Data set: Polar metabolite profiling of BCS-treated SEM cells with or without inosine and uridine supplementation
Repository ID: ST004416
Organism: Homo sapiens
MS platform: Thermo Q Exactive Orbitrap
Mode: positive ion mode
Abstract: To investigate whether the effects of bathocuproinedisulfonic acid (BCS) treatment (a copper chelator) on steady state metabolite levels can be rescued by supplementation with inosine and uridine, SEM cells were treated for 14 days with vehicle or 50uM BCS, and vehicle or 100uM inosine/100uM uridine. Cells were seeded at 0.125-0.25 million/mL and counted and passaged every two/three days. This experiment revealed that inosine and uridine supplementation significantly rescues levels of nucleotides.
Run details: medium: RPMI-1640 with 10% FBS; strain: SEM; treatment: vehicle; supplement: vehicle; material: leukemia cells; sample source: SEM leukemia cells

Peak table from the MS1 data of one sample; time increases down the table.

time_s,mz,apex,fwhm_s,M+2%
43,331.340,4.8e4,11,-
44,88.021,5.9e4,12,-
44,198.112,5.5e4,15,-
44,796.540,5.4e4,6,-
46,263.081,2.0e5,40,-
46,647.502,1.1e5,95,-
46,550.510,8.3e4,94,-
46,165.018,7.2e4,59,-
46,274.165,4.7e4,13,-
46,196.170,4.1e4,7,-
47,71.085,5.5e4,18,-
48,85.076,7.9e5,5,-
48,98.071,2.5e5,6,-
48,103.087,2.3e5,13,-
48,620.490,1.3e5,101,-
48,475.414,9.0e4,99,-
48,445.177,6.1e4,33,-
48,374.362,5.9e4,10,-
48,293.195,5.8e4,22,-
48,117.102,5.7e4,60,-
48,139.075,5.4e4,25,-
48,151.021,4.0e4,10,-
49,384.295,1.0e5,83,-
49,619.441,8.2e4,76,-
49,680.432,6.5e4,58,-
49,666.463,5.1e4,27,-
49,211.096,4.8e4,29,-
49,294.227,4.4e4,15,-
50,71.939,8.6e5,23,-
50,72.162,8.6e4,98,-
50,306.300,5.5e4,15,-
50,123.117,5.4e4,44,-
50,228.159,5.0e4,23,-
50,230.202,4.7e4,13,-
52,647.401,1.0e5,97,-
52,295.153,6.1e4,76,-
52,254.121,5.8e4,8,-
52,167.034,5.2e4,14,-
52,436.342,4.4e4,11,-
53,85.076,3.9e5,5,-
